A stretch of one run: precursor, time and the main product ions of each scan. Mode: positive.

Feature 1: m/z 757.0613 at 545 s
612.876/57
612.906/83
757.052/100

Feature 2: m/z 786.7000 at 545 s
88.113/6
207.996/10
579.548/4
601.530/1
685.413/1
685.446/1
699.479/5
699.592/4
783.961/1
786.704/100

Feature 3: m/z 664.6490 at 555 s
383.143/1
384.134/1
439.214/1
440.212/2
495.266/3
496.272/8
551.324/2
552.334/10
607.396/2
608.397/13
629.549/1
646.646/1
664.650/100

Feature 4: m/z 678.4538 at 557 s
361.354/7
362.360/6
580.541/5
641.634/6
642.638/27
643.638/100

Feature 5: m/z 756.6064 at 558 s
337.245/12
416.315/1
696.589/25
756.610/100

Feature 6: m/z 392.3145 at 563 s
149.023/100
150.026/45
167.034/14
168.037/6
279.158/5
280.164/8

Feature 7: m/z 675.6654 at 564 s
360.352/13
640.629/100
675.667/15

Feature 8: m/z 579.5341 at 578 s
301.142/100
579.536/20

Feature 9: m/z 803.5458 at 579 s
413.267/100
743.449/12
803.551/67

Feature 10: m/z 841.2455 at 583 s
267.001/8
281.052/33
341.014/15
355.073/35
371.098/33
371.116/6
429.088/15
445.124/31
503.129/6
775.538/8
780.905/10
794.548/14
823.624/6
841.246/100

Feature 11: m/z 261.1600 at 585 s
88.113/9
98.976/100
99.981/14
141.007/10
141.043/38
142.035/17
158.993/29
178.102/25
200.959/13
201.055/13
201.066/77
205.131/7
226.149/63

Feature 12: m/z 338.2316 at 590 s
59.063/58
60.065/13
60.084/16
88.115/3
149.020/4
236.935/3
279.155/9
280.095/5
303.308/3
321.316/8
338.228/100

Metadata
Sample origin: Mus musculus
Run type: standard
Material: lipid standards
Strain: C57BL/6
Dataset: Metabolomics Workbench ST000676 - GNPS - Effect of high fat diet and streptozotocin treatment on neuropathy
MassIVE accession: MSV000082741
